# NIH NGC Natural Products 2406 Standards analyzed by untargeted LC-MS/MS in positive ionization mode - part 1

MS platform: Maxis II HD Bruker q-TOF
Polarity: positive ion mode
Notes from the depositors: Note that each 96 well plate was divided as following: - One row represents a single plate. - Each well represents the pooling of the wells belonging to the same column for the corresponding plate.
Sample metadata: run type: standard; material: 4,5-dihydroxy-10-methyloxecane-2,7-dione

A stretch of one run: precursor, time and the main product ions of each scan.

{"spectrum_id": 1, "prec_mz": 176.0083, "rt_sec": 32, "ms2": [[77.000, 5], [86.002, 30], [86.997, 10], [87.991, 4], [95.009, 100], [95.087, 5], [96.011, 5], [104.015, 29], [106.999, 8], [108.992, 9], [116.008, 19], [116.991, 4], [137.927, 3], [141.897, 5], [146.007, 7]]}

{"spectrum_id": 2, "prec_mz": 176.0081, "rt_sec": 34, "ms2": [[86.003, 67], [86.102, 9], [86.992, 9], [94.984, 12], [95.007, 100], [95.998, 6], [97.998, 13], [104.014, 31], [104.995, 7], [116.005, 59], [117.000, 11], [125.008, 22], [134.940, 5], [136.997, 8], [146.007, 9]]}

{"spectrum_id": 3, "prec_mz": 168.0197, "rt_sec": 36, "ms2": [[78.010, 15], [79.002, 40], [88.005, 25], [90.994, 44], [91.985, 64], [92.972, 24], [93.000, 26], [95.020, 27], [96.024, 23], [100.000, 74], [100.115, 18], [100.995, 38], [101.995, 93], [102.992, 22], [105.969, 19], [107.964, 22], [108.016, 100], [109.005, 78], [110.993, 28], [116.966, 21], [121.990, 19], [152.951, 20]]}

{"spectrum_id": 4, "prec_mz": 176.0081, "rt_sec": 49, "ms2": [[76.999, 6], [77.990, 6], [86.003, 58], [86.993, 6], [88.004, 7], [94.952, 4], [95.008, 100], [95.998, 11], [102.951, 5], [104.013, 67], [106.011, 5], [116.006, 41], [118.992, 5], [125.009, 26], [146.005, 12]]}

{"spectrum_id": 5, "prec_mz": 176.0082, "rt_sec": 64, "ms2": [[86.003, 24], [86.996, 10], [87.927, 3], [92.006, 5], [95.010, 100], [95.999, 8], [99.061, 5], [104.015, 28], [116.008, 20], [125.015, 16], [126.014, 5], [146.008, 11], [156.984, 5]]}

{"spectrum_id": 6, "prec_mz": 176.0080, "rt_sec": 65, "ms2": [[76.998, 7], [77.987, 5], [78.015, 3], [86.002, 30], [86.057, 3], [89.998, 5], [95.010, 100], [95.991, 3], [97.006, 4], [98.986, 5], [99.005, 7], [104.016, 18], [116.006, 44], [117.997, 5], [125.011, 13], [146.008, 12]]}

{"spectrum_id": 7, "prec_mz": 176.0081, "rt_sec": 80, "ms2": [[76.999, 6], [86.003, 23], [86.992, 14], [90.001, 3], [95.010, 100], [96.004, 7], [104.014, 36], [107.000, 6], [116.008, 13], [116.136, 3], [125.012, 7], [146.007, 6]]}

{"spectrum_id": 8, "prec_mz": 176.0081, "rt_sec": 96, "ms2": [[76.997, 8], [85.984, 5], [86.004, 15], [86.992, 4], [95.009, 100], [95.998, 10], [96.997, 3], [104.015, 35], [106.998, 4], [116.005, 31], [116.999, 5], [126.006, 4], [137.004, 4], [143.985, 3], [147.004, 3]]}

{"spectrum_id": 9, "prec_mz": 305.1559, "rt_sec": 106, "ms2": [[105.919, 10], [139.005, 6], [155.015, 4], [173.115, 7], [183.017, 7], [185.131, 7], [186.128, 6], [202.102, 5], [227.007, 4], [246.938, 5], [305.158, 100]]}

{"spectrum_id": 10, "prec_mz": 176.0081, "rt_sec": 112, "ms2": [[76.982, 4], [77.990, 17], [85.050, 6], [86.003, 36], [86.034, 5], [86.997, 6], [87.999, 5], [95.009, 100], [96.007, 6], [99.991, 5], [100.984, 7], [104.015, 49], [106.999, 9], [107.020, 4], [107.076, 5], [108.978, 5], [116.005, 34], [117.006, 9], [120.015, 5], [120.968, 6], [125.010, 22], [146.006, 3]]}

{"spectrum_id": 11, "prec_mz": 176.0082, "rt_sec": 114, "ms2": [[74.012, 11], [77.000, 21], [77.987, 4], [86.002, 56], [86.991, 6], [95.008, 100], [96.000, 29], [98.955, 10], [104.014, 79], [106.995, 7], [107.992, 11], [116.006, 32], [116.994, 10], [118.942, 6], [119.049, 6], [119.915, 4], [125.011, 26], [137.006, 9], [146.010, 22]]}

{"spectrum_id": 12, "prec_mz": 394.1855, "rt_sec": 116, "ms2": [[103.891, 8], [184.078, 9], [208.094, 14], [210.092, 9], [217.107, 9], [238.127, 8], [239.133, 8], [242.119, 14], [252.135, 8], [257.117, 8], [257.148, 16], [258.154, 7], [270.145, 10], [284.176, 9], [296.165, 9], [314.174, 12], [315.175, 8], [316.158, 19], [358.169, 8], [376.180, 71], [377.184, 8], [394.187, 100]]}

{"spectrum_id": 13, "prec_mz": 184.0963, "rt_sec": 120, "ms2": [[71.015, 12], [84.080, 11], [85.085, 7], [86.099, 6], [99.009, 43], [108.956, 5], [110.022, 18], [110.098, 8], [116.911, 5], [120.083, 9], [123.993, 11], [134.920, 23], [135.916, 6], [138.089, 56], [144.991, 7], [150.951, 18], [151.959, 10], [152.930, 15], [154.939, 6], [166.090, 20], [171.954, 8], [184.099, 100]]}

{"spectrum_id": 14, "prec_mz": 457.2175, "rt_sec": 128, "ms2": [[93.070, 22], [95.046, 10], [99.081, 47], [100.039, 95], [101.024, 11], [101.085, 14], [111.081, 16], [118.048, 27], [121.029, 12], [121.067, 17], [135.082, 14], [139.073, 59], [140.080, 13], [180.104, 45], [181.085, 100], [198.111, 11], [216.123, 82], [223.106, 14], [241.117, 17], [439.094, 10], [439.207, 100], [440.216, 34]]}

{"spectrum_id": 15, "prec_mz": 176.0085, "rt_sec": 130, "ms2": [[76.998, 16], [77.987, 5], [86.003, 79], [86.992, 19], [87.929, 4], [95.008, 100], [95.854, 3], [95.998, 14], [97.010, 9], [98.992, 6], [99.138, 9], [104.013, 85], [106.999, 20], [116.005, 61], [116.147, 6], [125.005, 5], [126.010, 5], [137.001, 7], [155.012, 7], [170.998, 4]]}

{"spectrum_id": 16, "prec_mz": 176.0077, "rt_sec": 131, "ms2": [[72.990, 5], [76.997, 5], [77.991, 5], [86.003, 37], [86.992, 9], [95.009, 100], [96.003, 4], [97.005, 10], [104.014, 38], [107.002, 8], [107.990, 3], [116.006, 35], [117.005, 3], [125.011, 4], [137.004, 8], [146.007, 14]]}

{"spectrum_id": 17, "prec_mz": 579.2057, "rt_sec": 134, "ms2": [[95.050, 14], [165.054, 100], [175.075, 14], [181.047, 15], [203.071, 54], [227.071, 25], [235.097, 33], [237.063, 19], [255.067, 29], [265.087, 26], [283.062, 28], [283.097, 15], [287.091, 29], [297.109, 14], [315.087, 30], [315.129, 42], [335.096, 19], [347.123, 28], [353.102, 20], [367.121, 22], [385.130, 21], [386.133, 14]]}

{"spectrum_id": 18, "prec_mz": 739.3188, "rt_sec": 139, "ms2": [[165.092, 3], [181.085, 4], [188.071, 15], [189.077, 9], [206.081, 8], [290.094, 5], [352.156, 6], [370.167, 100], [371.170, 22]]}

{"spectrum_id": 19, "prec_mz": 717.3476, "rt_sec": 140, "ms2": [[139.075, 22], [147.115, 20], [157.103, 26], [185.130, 28], [201.127, 35], [205.187, 20], [209.133, 47], [221.134, 21], [225.171, 14], [227.147, 29], [249.162, 26], [250.180, 19], [251.180, 41], [269.191, 40], [275.169, 14], [293.193, 32], [311.204, 63], [312.217, 14], [329.213, 70], [343.041, 14], [347.226, 56], [365.234, 100]]}

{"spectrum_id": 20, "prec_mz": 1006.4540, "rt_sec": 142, "ms2": [[85.027, 4], [123.045, 100], [124.048, 9], [145.046, 4], [149.061, 5], [163.076, 12], [187.112, 11], [205.120, 16], [206.124, 4], [315.160, 90], [316.163, 14], [333.172, 6], [512.253, 12], [514.201, 4], [533.169, 4]]}

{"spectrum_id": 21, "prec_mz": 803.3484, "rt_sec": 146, "ms2": [[79.016, 8], [85.027, 8], [97.027, 10], [103.042, 6], [111.047, 7], [127.038, 14], [129.057, 14], [145.096, 6], [147.118, 9], [177.092, 7], [273.098, 11], [317.193, 7], [335.202, 22], [353.207, 13], [363.213, 7], [371.231, 7], [381.207, 8], [400.223, 6], [417.228, 100], [418.232, 39], [563.289, 36], [725.337, 6]]}

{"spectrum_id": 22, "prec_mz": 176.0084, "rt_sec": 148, "ms2": [[85.958, 3], [86.004, 36], [86.994, 14], [95.010, 100], [96.002, 9], [97.005, 4], [99.989, 5], [104.014, 49], [105.011, 4], [107.003, 7], [107.990, 4], [109.987, 8], [116.006, 15], [118.006, 5], [125.011, 18], [127.008, 4], [129.010, 3], [134.017, 3], [146.007, 10]]}

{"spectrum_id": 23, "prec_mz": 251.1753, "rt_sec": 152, "ms2": [[81.071, 3], [82.028, 4], [84.083, 9], [86.096, 2], [87.097, 3], [98.021, 3], [105.055, 2], [110.024, 20], [111.029, 2], [112.074, 2], [115.012, 4], [138.088, 15], [140.104, 24], [141.114, 2], [152.064, 3], [152.108, 3], [153.894, 2], [166.086, 34], [167.090, 2], [168.107, 11], [251.177, 100]]}

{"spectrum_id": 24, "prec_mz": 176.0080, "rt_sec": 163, "ms2": [[76.997, 12], [77.986, 7], [86.002, 31], [86.991, 14], [87.942, 5], [95.009, 100], [96.006, 5], [99.002, 3], [104.014, 41], [108.996, 4], [116.005, 38], [118.946, 4], [125.009, 13], [136.995, 3], [146.006, 10]]}

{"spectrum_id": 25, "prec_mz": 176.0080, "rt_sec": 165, "ms2": [[76.994, 8], [77.987, 4], [86.003, 21], [95.008, 100], [96.006, 4], [104.012, 28], [105.007, 3], [116.005, 47], [125.011, 6], [137.000, 5], [137.152, 4], [146.006, 23]]}

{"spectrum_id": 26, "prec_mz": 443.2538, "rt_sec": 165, "ms2": [[79.049, 6], [83.085, 4], [186.088, 4], [214.084, 6], [217.092, 15], [225.097, 4], [241.097, 7], [242.081, 5], [252.102, 5], [254.100, 6], [255.109, 27], [256.116, 10], [296.091, 6], [309.131, 4], [338.216, 6], [341.145, 5], [353.227, 6], [354.152, 5], [389.213, 4], [407.216, 9], [425.240, 100], [426.248, 11]]}

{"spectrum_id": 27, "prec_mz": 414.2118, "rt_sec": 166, "ms2": [[94.073, 13], [101.022, 8], [101.947, 9], [111.082, 20], [112.083, 11], [118.078, 8], [120.037, 10], [137.057, 7], [138.103, 9], [139.037, 40], [139.074, 100], [147.080, 8], [153.055, 8], [157.086, 11], [167.815, 11], [181.089, 73], [199.097, 32], [217.082, 7], [219.113, 11], [281.101, 11], [300.212, 8], [397.185, 11]]}

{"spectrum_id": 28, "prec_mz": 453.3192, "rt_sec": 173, "ms2": [[81.070, 11], [91.054, 11], [93.072, 20], [95.087, 16], [96.089, 13], [97.028, 28], [98.100, 11], [107.087, 24], [111.114, 11], [121.066, 29], [121.104, 15], [123.117, 16], [131.085, 39], [139.074, 25], [149.097, 17], [149.126, 22], [163.148, 17], [191.141, 61], [209.155, 100], [210.159, 17], [219.118, 11], [339.297, 16]]}

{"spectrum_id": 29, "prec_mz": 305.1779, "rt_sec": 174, "ms2": [[79.020, 100], [80.025, 8], [81.069, 10], [91.055, 6], [93.071, 9], [95.089, 11], [97.104, 5], [105.070, 8], [107.085, 11], [108.095, 7], [123.118, 12], [131.087, 5], [135.079, 9], [147.117, 5], [149.095, 8], [149.135, 27], [163.149, 21], [173.132, 5], [191.117, 6], [191.144, 44], [209.154, 39], [225.152, 7]]}

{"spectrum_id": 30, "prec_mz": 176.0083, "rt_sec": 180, "ms2": [[71.008, 6], [76.957, 7], [77.987, 9], [80.013, 5], [85.962, 5], [86.004, 40], [86.981, 6], [87.007, 7], [94.864, 5], [95.009, 100], [95.957, 5], [95.998, 9], [97.006, 5], [98.993, 5], [104.014, 68], [107.002, 9], [116.005, 14], [116.996, 8], [118.001, 6], [120.963, 6], [125.011, 13], [137.003, 9]]}

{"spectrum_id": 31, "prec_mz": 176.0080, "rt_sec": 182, "ms2": [[76.995, 9], [78.991, 5], [86.005, 17], [86.993, 11], [94.981, 5], [95.009, 100], [96.002, 22], [97.009, 5], [97.994, 3], [104.014, 33], [105.073, 4], [108.012, 3], [116.007, 27], [118.004, 4], [125.013, 10], [138.165, 3], [146.006, 15]]}

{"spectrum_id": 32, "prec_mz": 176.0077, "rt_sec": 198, "ms2": [[69.992, 7], [76.996, 23], [77.986, 5], [86.004, 61], [86.994, 14], [87.997, 6], [95.009, 100], [95.050, 3], [96.001, 5], [100.004, 5], [100.027, 4], [102.953, 5], [104.013, 33], [105.005, 5], [106.998, 7], [116.005, 41], [118.944, 3], [125.012, 11], [127.004, 10], [137.003, 13], [146.008, 32], [154.971, 5]]}

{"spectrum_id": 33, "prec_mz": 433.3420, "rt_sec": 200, "ms2": [[84.080, 6], [86.096, 4], [112.077, 8], [148.114, 6], [152.110, 5], [164.108, 7], [166.085, 26], [166.121, 9], [167.091, 9], [177.114, 6], [178.130, 4], [184.099, 12], [215.936, 4], [226.074, 5], [250.253, 12], [251.262, 6], [314.243, 5], [320.261, 53], [321.261, 7], [322.270, 5], [348.267, 6], [433.344, 100]]}

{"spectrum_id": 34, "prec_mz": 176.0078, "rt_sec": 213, "ms2": [[76.897, 3], [76.998, 30], [77.988, 9], [78.992, 9], [86.002, 36], [88.879, 8], [92.926, 7], [95.009, 100], [95.999, 5], [104.014, 23], [106.896, 8], [106.999, 5], [107.128, 7], [109.986, 6], [116.005, 33], [125.010, 27], [134.978, 9], [137.999, 7], [140.179, 9]]}

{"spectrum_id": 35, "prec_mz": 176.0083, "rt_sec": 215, "ms2": [[69.988, 5], [74.975, 3], [76.999, 5], [77.988, 5], [86.000, 36], [86.991, 11], [94.924, 3], [95.010, 100], [95.081, 6], [96.000, 25], [100.924, 3], [102.957, 5], [103.004, 5], [104.015, 34], [108.995, 6], [116.006, 37], [125.013, 7], [136.957, 4], [137.002, 8], [146.005, 14]]}

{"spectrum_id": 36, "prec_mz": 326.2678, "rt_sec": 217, "ms2": [[81.067, 23], [84.079, 9], [86.095, 100], [96.063, 13], [97.089, 10], [111.044, 10], [145.097, 24], [152.951, 10], [154.125, 9], [155.145, 15], [155.887, 13], [168.107, 11], [170.906, 12], [173.903, 11], [196.059, 5], [212.063, 6], [223.170, 22], [281.268, 8], [308.262, 44], [326.271, 62]]}

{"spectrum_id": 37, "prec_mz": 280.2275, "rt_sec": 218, "ms2": [[71.049, 9], [79.052, 5], [86.096, 28], [87.095, 9], [91.051, 7], [97.064, 100], [98.067, 7], [113.038, 11], [113.057, 34], [115.059, 9], [117.066, 12], [125.062, 18], [126.093, 11], [130.073, 9], [152.040, 8], [159.115, 6], [167.144, 21], [177.155, 7], [195.141, 51]]}

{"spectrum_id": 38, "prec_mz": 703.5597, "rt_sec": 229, "ms2": [[112.075, 12], [119.048, 8], [124.110, 24], [128.106, 10], [139.098, 8], [152.105, 12], [154.123, 9], [170.118, 16], [182.115, 9], [204.182, 8], [219.070, 9], [278.159, 9], [316.256, 14], [334.274, 20], [352.283, 100], [353.222, 8], [353.285, 20], [356.254, 76], [370.165, 19], [370.233, 14], [371.170, 10], [372.257, 25]]}

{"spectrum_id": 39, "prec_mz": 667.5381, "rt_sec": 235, "ms2": [[84.080, 4], [112.076, 22], [119.084, 4], [121.099, 5], [138.087, 5], [150.130, 5], [152.111, 3], [154.118, 3], [163.152, 3], [178.124, 10], [179.129, 8], [189.163, 3], [231.175, 3], [316.266, 100], [317.268, 22], [334.277, 9], [372.259, 3]]}

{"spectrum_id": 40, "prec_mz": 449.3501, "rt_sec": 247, "ms2": [[84.081, 5], [86.096, 8], [98.984, 4], [118.062, 4], [123.040, 4], [132.063, 7], [132.083, 7], [149.008, 4], [160.117, 4], [171.117, 4], [202.162, 5], [224.088, 4], [281.248, 4], [284.824, 5], [288.270, 9], [300.269, 100], [301.274, 26], [317.291, 15], [333.239, 5], [365.207, 5], [432.298, 5], [449.350, 63]]}

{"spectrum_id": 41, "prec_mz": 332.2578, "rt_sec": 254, "ms2": [[81.034, 5], [84.077, 2], [86.096, 11], [91.055, 3], [95.048, 3], [96.082, 3], [105.045, 3], [107.050, 4], [107.088, 2], [112.076, 6], [121.025, 4], [121.064, 2], [123.045, 3], [149.134, 3], [164.107, 11], [165.112, 3], [166.122, 11], [175.148, 3], [178.123, 2], [219.180, 5], [304.260, 4], [332.260, 100]]}

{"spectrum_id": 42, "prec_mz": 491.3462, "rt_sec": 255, "ms2": [[81.070, 3], [84.078, 3], [86.096, 9], [93.071, 4], [110.025, 4], [112.054, 3], [112.076, 41], [140.108, 3], [154.123, 3], [158.084, 6], [164.112, 2], [166.123, 4], [168.102, 4], [182.118, 3], [231.171, 3], [288.262, 3], [306.281, 5], [316.266, 24], [317.272, 3], [334.276, 67], [335.278, 17], [491.351, 100]]}

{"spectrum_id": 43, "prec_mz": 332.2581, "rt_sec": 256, "ms2": [[79.020, 8], [82.027, 10], [84.083, 11], [91.053, 14], [92.062, 9], [94.039, 9], [95.049, 8], [107.084, 17], [112.074, 28], [121.064, 13], [121.100, 21], [124.117, 11], [136.112, 8], [159.119, 8], [162.125, 8], [164.107, 14], [166.124, 24], [170.069, 10], [191.108, 8], [219.172, 12], [220.180, 8], [332.260, 100]]}

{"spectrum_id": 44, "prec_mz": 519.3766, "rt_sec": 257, "ms2": [[84.080, 17], [95.087, 7], [112.075, 10], [125.022, 7], [134.104, 10], [137.885, 6], [140.110, 10], [157.105, 8], [166.121, 8], [168.103, 100], [169.095, 6], [182.119, 7], [186.114, 14], [231.119, 7], [306.279, 9], [307.296, 8], [316.266, 10], [334.237, 6], [334.275, 60], [335.286, 12], [336.275, 6], [519.380, 25]]}

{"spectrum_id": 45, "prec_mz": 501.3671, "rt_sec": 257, "ms2": [[86.096, 12], [106.038, 9], [111.109, 14], [112.075, 30], [145.104, 8], [166.086, 15], [168.103, 21], [211.158, 10], [213.161, 8], [229.191, 9], [234.184, 9], [257.198, 9], [356.266, 10], [370.277, 36], [398.269, 36], [416.242, 21], [416.283, 100], [417.252, 14], [417.280, 16], [425.229, 10], [483.362, 15], [501.372, 33]]}

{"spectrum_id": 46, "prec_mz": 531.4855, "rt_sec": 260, "ms2": [[86.094, 4], [112.075, 24], [266.248, 100], [267.255, 11]]}

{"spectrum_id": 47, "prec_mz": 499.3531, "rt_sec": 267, "ms2": [[84.080, 8], [86.093, 19], [112.076, 24], [135.082, 9], [138.088, 8], [151.039, 8], [160.113, 9], [161.060, 8], [163.147, 8], [184.096, 13], [185.101, 10], [205.129, 8], [206.149, 11], [207.124, 9], [239.177, 9], [288.160, 8], [316.264, 100], [329.185, 8], [386.313, 8], [396.250, 9], [414.260, 69], [415.277, 9]]}

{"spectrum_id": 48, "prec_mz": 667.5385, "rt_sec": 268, "ms2": [[86.090, 22], [95.047, 5], [96.080, 9], [112.075, 38], [119.084, 8], [124.111, 12], [125.115, 14], [145.097, 7], [150.128, 5], [152.105, 46], [153.113, 11], [159.114, 6], [167.091, 5], [168.120, 5], [203.188, 5], [212.052, 5], [231.068, 7], [259.138, 5], [334.277, 100], [335.278, 23], [351.158, 6], [583.356, 8]]}

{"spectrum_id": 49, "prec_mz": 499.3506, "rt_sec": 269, "ms2": [[83.086, 8], [84.077, 9], [86.096, 36], [110.022, 17], [112.076, 81], [133.028, 12], [133.067, 8], [163.143, 8], [166.087, 36], [175.081, 7], [179.131, 8], [192.140, 7], [231.180, 9], [246.199, 10], [316.265, 86], [317.272, 20], [368.270, 11], [370.280, 8], [396.249, 12], [414.269, 100], [415.266, 25], [499.355, 80]]}

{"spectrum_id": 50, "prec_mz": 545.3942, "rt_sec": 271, "ms2": [[84.080, 5], [86.096, 10], [95.085, 5], [110.028, 12], [112.077, 18], [133.091, 5], [138.092, 7], [140.108, 17], [150.128, 6], [152.109, 5], [166.085, 29], [168.101, 7], [184.099, 14], [334.316, 11], [344.295, 41], [345.297, 5], [362.241, 5], [362.305, 100], [363.305, 18], [527.404, 6], [528.398, 7], [545.397, 72]]}

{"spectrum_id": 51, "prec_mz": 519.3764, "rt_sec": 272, "ms2": [[84.081, 9], [97.062, 9], [106.069, 7], [112.076, 76], [124.110, 7], [138.090, 8], [138.128, 7], [154.122, 16], [168.110, 8], [206.119, 12], [220.167, 8], [264.130, 8], [274.210, 6], [280.229, 9], [316.264, 17], [334.272, 7], [334.305, 14], [344.298, 37], [362.306, 100], [363.319, 19], [416.259, 6], [501.373, 7]]}

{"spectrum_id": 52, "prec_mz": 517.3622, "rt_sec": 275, "ms2": [[79.056, 4], [81.068, 4], [86.093, 4], [95.087, 4], [98.022, 4], [112.076, 80], [119.086, 9], [133.063, 4], [140.107, 8], [147.082, 6], [147.119, 5], [150.100, 5], [154.124, 6], [156.104, 11], [161.102, 4], [168.101, 7], [231.177, 22], [316.265, 100], [317.266, 21], [334.277, 27], [335.274, 5], [517.360, 5]]}

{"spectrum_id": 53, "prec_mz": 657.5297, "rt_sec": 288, "ms2": [[89.061, 6], [113.993, 5], [125.074, 5], [143.072, 5], [147.119, 5], [149.020, 5], [151.114, 15], [153.128, 5], [155.086, 6], [168.104, 5], [185.133, 5], [231.073, 5], [251.079, 6], [259.205, 5], [299.175, 7], [308.248, 4], [318.281, 4], [340.264, 100], [341.267, 14], [353.342, 5], [604.446, 5], [610.456, 6]]}

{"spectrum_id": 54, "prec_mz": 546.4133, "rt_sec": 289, "ms2": [[79.053, 16], [83.049, 15], [84.081, 14], [86.097, 44], [97.064, 11], [112.076, 65], [138.093, 11], [166.088, 22], [168.103, 20], [195.127, 28], [217.161, 16], [320.259, 64], [330.243, 27], [332.260, 16], [334.276, 39], [346.240, 20], [348.258, 36], [397.314, 14], [484.423, 20], [510.400, 27], [528.408, 100], [529.410, 14]]}

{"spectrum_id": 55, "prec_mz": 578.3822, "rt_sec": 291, "ms2": [[79.055, 3], [86.096, 31], [109.104, 5], [112.076, 5], [133.065, 10], [134.111, 3], [135.045, 73], [136.047, 4], [147.043, 8], [149.062, 6], [161.064, 4], [168.105, 3], [177.059, 3], [185.063, 4], [213.089, 4], [227.107, 9], [245.123, 8], [273.110, 4], [358.205, 100], [359.205, 20], [364.252, 3], [528.411, 6]]}

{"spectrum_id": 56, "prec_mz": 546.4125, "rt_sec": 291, "ms2": [[84.084, 27], [86.097, 51], [112.077, 100], [113.081, 14], [121.099, 20], [163.150, 16], [168.112, 12], [235.184, 12], [269.194, 13], [316.244, 13], [320.262, 17], [348.256, 17], [350.277, 44], [374.339, 12], [397.317, 21], [397.355, 12], [425.300, 13], [482.398, 14], [510.406, 28], [528.406, 70], [529.390, 21], [546.420, 90]]}

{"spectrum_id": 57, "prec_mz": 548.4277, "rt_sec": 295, "ms2": [[81.069, 7], [86.095, 16], [105.070, 6], [109.100, 5], [112.077, 35], [133.099, 6], [140.101, 10], [152.104, 10], [170.115, 5], [182.118, 7], [196.130, 7], [198.115, 5], [201.166, 4], [332.258, 68], [333.264, 12], [334.276, 34], [335.275, 5], [338.258, 4], [350.274, 100], [351.277, 20], [352.289, 9], [530.424, 17]]}

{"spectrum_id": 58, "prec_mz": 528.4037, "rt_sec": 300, "ms2": [[81.070, 14], [86.095, 18], [91.053, 13], [95.085, 18], [109.099, 10], [112.076, 22], [131.088, 16], [133.102, 12], [137.130, 11], [143.087, 16], [160.086, 10], [161.095, 11], [173.099, 10], [189.162, 11], [299.244, 10], [316.261, 22], [369.318, 58], [370.322, 14], [397.313, 65], [510.404, 100], [511.410, 23], [528.400, 13]]}

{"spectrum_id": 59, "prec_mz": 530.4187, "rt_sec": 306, "ms2": [[86.096, 59], [93.070, 12], [97.100, 11], [105.071, 11], [109.100, 22], [112.076, 32], [121.100, 12], [163.151, 21], [168.106, 10], [175.150, 12], [187.146, 12], [191.139, 10], [306.243, 21], [316.263, 10], [332.251, 16], [399.328, 20], [409.313, 11], [427.323, 11], [484.419, 12], [494.400, 11], [512.408, 100], [513.410, 17]]}

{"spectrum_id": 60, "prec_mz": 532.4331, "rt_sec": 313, "ms2": [[79.044, 6], [79.053, 6], [81.070, 8], [86.096, 46], [93.070, 15], [95.085, 8], [105.070, 14], [112.076, 35], [117.070, 8], [119.089, 8], [121.101, 12], [163.148, 21], [164.153, 6], [247.172, 7], [365.326, 7], [383.334, 28], [384.341, 6], [496.416, 29], [497.423, 9], [514.431, 100], [515.432, 20], [532.438, 83]]}

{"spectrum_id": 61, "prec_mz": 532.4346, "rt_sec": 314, "ms2": [[81.070, 13], [86.096, 37], [91.053, 8], [93.069, 35], [95.086, 11], [112.076, 68], [119.086, 9], [121.102, 10], [131.085, 7], [145.102, 10], [163.147, 23], [173.135, 9], [306.240, 11], [334.279, 13], [383.336, 19], [384.334, 10], [385.352, 6], [411.334, 8], [496.417, 35], [514.429, 87], [515.429, 31], [532.440, 100]]}

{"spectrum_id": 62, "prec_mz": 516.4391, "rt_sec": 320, "ms2": [[86.095, 6], [95.085, 3], [107.085, 4], [112.076, 10], [140.107, 3], [168.102, 22], [318.281, 100], [319.280, 11], [498.432, 4], [516.443, 7]]}

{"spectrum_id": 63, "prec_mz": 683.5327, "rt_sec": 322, "ms2": [[84.080, 12], [86.096, 33], [112.076, 44], [138.092, 13], [140.106, 12], [152.109, 11], [164.108, 8], [169.110, 100], [170.117, 9], [178.125, 12], [179.130, 29], [235.196, 8], [248.164, 45], [262.180, 43], [276.194, 8], [316.266, 90], [317.269, 11], [318.280, 8], [332.257, 20], [334.276, 9], [665.529, 9], [683.535, 40]]}
